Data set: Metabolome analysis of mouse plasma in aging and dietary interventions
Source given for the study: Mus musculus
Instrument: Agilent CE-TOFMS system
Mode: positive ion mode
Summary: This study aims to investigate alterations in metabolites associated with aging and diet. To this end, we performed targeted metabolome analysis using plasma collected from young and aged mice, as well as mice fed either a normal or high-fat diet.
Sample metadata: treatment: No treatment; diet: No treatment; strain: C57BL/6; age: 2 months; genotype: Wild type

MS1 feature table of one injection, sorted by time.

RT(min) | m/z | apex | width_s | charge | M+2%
9.52 | 182.032 | 2.9e3 | 15 | - | -
9.53 | 66.921 | 3.2e3 | 5 | - | -
9.55 | 106.087 | 2.3e3 | 132 | - | -
9.57 | 116.996 | 5.3e3 | 4 | - | -
9.57 | 64.975 | 2.6e3 | 5 | - | -
9.58 | 66.983 | 3.2e3 | 7 | - | -
9.59 | 65.911 | 9.7e3 | 5 | - | -
9.60 | 65.827 | 1.1e4 | 6 | - | -
9.60 | 487.358 | 3.1e3 | 13 | - | -
9.60 | 67.522 | 2.3e3 | 7 | - | -
9.61 | 101.012 | 2.8e3 | 7 | - | -
9.62 | 68.017 | 4.2e3 | 11 | - | -
9.62 | 201.112 | 2.5e3 | 7 | - | -
9.65 | 66.347 | 6.4e3 | 5 | - | -
9.65 | 62.061 | 5.7e3 | 4 | - | -
9.65 | 385.290 | 2.3e3 | 23 | - | -
9.69 | 66.484 | 5.2e3 | 4 | - | -
9.71 | 64.984 | 2.7e3 | 4 | - | -
9.71 | 67.342 | 2.5e3 | 5 | - | -
9.72 | 116.996 | 5.2e3 | 3 | - | -
9.72 | 183.210 | 2.2e3 | 55 | - | -
9.77 | 151.094 | 5.1e3 | 215 | - | -
9.77 | 66.988 | 3.0e3 | 6 | - | -
9.78 | 135.028 | 4.5e3 | 257 | - | -
9.78 | 311.254 | 4.4e3 | 11 | - | -
9.78 | 164.992 | 2.9e3 | 3 | - | -
9.78 | 101.009 | 2.8e3 | 32 | - | -
9.78 | 182.038 | 2.6e3 | 13 | - | -
9.78 | 166.066 | 2.3e3 | 28 | - | -
9.79 | 116.986 | 5.1e3 | 4 | - | -
9.79 | 66.540 | 4.8e3 | 7 | - | -
9.79 | 162.990 | 4.2e3 | 18 | - | -
9.79 | 297.239 | 2.5e3 | 3 | - | -
9.79 | 67.446 | 2.4e3 | 5 | - | -
9.82 | 67.219 | 3.0e3 | 8 | - | -
9.83 | 107.072 | 3.5e3 | 20 | - | -
9.83 | 487.366 | 2.8e3 | 15 | - | -
9.84 | 297.245 | 2.5e3 | 6 | - | -
9.85 | 55.037 | 9.8e3 | 9 | - | -
9.85 | 66.634 | 4.3e3 | 6 | - | -
